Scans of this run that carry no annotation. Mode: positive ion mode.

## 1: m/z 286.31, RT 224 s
121.01 10
136.86 10
141.16 9
165.00 9
175.05 10
177.79 10
189.16 9
223.40 10
258.98 9
265.09 13
274.92 8
284.29 18
286.31 100
286.42 11

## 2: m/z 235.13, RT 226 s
122.06 8
135.05 11
166.98 4
191.08 4
193.90 4
196.96 5
206.01 4
210.57 5
214.08 5
214.96 7
233.08 5
233.16 4
235.13 100
235.20 4

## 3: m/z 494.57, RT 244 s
153.61 4
221.93 5
241.26 5
242.28 6
288.92 5
340.94 4
352.22 5
367.11 4
381.29 4
413.83 5
419.21 5
491.98 4
494.56 100

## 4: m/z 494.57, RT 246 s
146.09 8
165.06 6
224.91 6
226.94 7
244.29 6
270.33 6
334.93 6
356.83 6
357.91 7
382.30 7
468.19 7
492.16 6
494.57 100
494.67 7

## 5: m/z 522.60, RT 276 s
180.94 6
268.74 7
270.30 5
270.32 12
510.82 5
513.40 6
520.59 4
522.23 8
522.48 4
522.59 100

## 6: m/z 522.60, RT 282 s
121.34 5
195.14 4
270.31 4
439.18 4
440.86 4
448.80 4
453.17 6
462.21 4
481.13 5
493.79 4
507.50 4
518.06 4
522.31 4
522.60 100

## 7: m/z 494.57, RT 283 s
226.96 1
241.28 1
242.28 1
270.31 2
291.92 1
317.01 1
359.22 1
371.90 1
381.30 1
382.32 1
409.73 1
481.89 2
492.48 1
494.57 100

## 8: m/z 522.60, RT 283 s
82.93 3
113.20 3
124.65 4
217.10 3
270.31 3
270.35 3
304.91 5
373.90 3
519.35 3
520.57 3
522.60 100
522.69 5
522.76 3
522.83 2

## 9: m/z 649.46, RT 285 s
158.96 7
159.00 8
271.91 10
314.85 9
381.20 7
543.15 7
580.53 8
588.77 7
620.05 6
647.42 6
647.48 8
649.45 100

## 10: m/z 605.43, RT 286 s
135.01 7
147.00 9
158.96 12
278.89 8
297.23 7
324.83 8
362.92 11
536.96 7
544.61 8
566.73 7
570.35 7
587.34 8
593.82 7
605.42 100

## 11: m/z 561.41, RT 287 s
220.20 5
239.01 5
262.26 7
288.92 11
289.16 5
289.92 5
292.90 5
330.87 4
356.23 5
358.14 5
464.83 5
527.34 6
546.53 5
561.40 100

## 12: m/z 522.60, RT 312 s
149.06 3
186.88 2
265.07 3
270.31 4
271.31 2
288.93 2
311.21 2
499.02 2
514.85 2
519.31 2
519.35 2
520.59 2
522.33 3
522.60 100

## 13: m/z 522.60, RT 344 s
61.99 2
177.11 2
224.12 3
226.95 3
243.96 2
270.31 4
276.98 2
385.41 3
420.89 2
500.73 2
520.61 3
522.59 100
522.71 1

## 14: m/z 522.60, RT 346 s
270.31 12
347.00 4
347.31 3
376.88 4
403.23 4
444.83 4
454.86 3
464.53 3
492.97 4
519.35 4
522.42 3
522.54 4
522.59 100
522.82 4

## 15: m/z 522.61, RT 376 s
224.02 4
270.31 5
271.33 3
371.16 4
439.15 7
440.16 4
440.94 3
455.96 4
467.49 3
478.33 4
520.58 6
522.59 100

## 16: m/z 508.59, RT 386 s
137.13 7
216.92 7
242.28 8
301.21 6
355.35 9
371.16 6
438.18 7
465.23 6
474.30 7
493.42 7
506.52 7
508.58 100

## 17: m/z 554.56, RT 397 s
109.10 13
158.96 10
252.28 9
264.27 17
270.28 12
284.29 17
332.34 9
534.52 23
535.52 22
536.54 56
537.54 11
538.54 10
550.54 9
554.55 100

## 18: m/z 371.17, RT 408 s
210.08 4
236.91 5
268.25 4
288.94 6
305.17 4
317.95 4
341.25 4
368.42 7
369.26 4
369.29 9
369.38 8
369.43 7
371.16 100
371.30 5

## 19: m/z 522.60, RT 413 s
144.08 1
210.12 2
270.31 2
271.32 2
283.25 1
385.19 1
387.14 2
474.17 2
519.86 1
520.57 3
522.34 1
522.60 100
522.67 2
522.76 2

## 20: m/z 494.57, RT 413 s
124.08 2
163.52 2
166.09 2
183.01 3
210.11 3
242.28 4
244.29 3
270.31 2
385.18 3
386.18 2
477.16 2
494.49 2
494.56 100
494.64 4

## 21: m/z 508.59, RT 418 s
150.97 4
158.96 4
201.10 5
226.94 3
256.30 4
270.31 4
357.14 4
371.16 9
453.21 4
487.81 4
492.51 4
506.57 5
508.58 100
508.77 4

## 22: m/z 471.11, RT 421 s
116.05 7
172.11 19
174.12 3
200.95 5
286.04 4
305.91 3
313.39 4
360.87 3
396.16 3
423.60 4
468.29 3
471.10 100
471.23 3
471.33 12

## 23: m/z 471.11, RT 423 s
116.05 6
118.05 3
172.11 26
184.90 3
268.02 5
287.04 3
288.03 4
385.52 4
395.16 4
424.68 4
451.08 3
468.55 4
471.10 100
471.33 14

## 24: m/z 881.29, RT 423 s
133.99 8
172.11 28
200.95 10
226.95 19
227.95 8
230.93 9
288.03 9
310.92 8
471.10 100
472.10 36
473.10 53
474.10 19
475.10 15
515.89 8

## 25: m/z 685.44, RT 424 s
160.97 10
161.05 8
214.25 8
226.95 21
324.90 8
327.08 8
352.20 8
381.31 10
409.84 8
468.80 8
605.51 8
616.53 9
683.48 8
685.43 100

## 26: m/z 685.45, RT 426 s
173.00 8
190.91 8
226.95 18
231.10 8
379.88 9
430.91 9
442.83 8
447.91 8
491.50 8
546.21 8
574.51 8
685.30 9
685.43 100
685.67 10

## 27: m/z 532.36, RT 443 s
135.05 5
137.05 5
226.95 20
240.85 5
277.18 5
301.19 5
315.85 5
379.81 5
463.17 5
490.80 5
529.36 10
529.87 5
530.54 6
532.36 100

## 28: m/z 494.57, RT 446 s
158.96 1
210.12 1
224.98 1
226.95 1
240.27 1
242.28 2
270.31 4
271.31 1
381.31 1
455.67 1
464.45 1
494.57 100
494.67 1
494.71 1

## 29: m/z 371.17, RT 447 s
135.06 6
184.88 6
230.22 7
235.14 7
283.26 6
315.09 7
324.32 6
336.74 6
368.42 21
369.19 6
369.27 10
369.38 16
371.16 100
371.38 7

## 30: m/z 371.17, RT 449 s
135.05 8
159.49 8
221.92 7
268.27 7
300.51 8
301.86 8
306.73 10
324.33 12
329.25 7
368.44 9
369.14 8
369.22 6
370.78 9
371.16 100

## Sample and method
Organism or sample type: Cyanobacteria
Mass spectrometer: maXis
Preparation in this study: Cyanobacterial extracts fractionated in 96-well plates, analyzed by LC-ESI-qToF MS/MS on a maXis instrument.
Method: LC-ESI-qToF MS/MS, maXis
Data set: Cyanobacteria
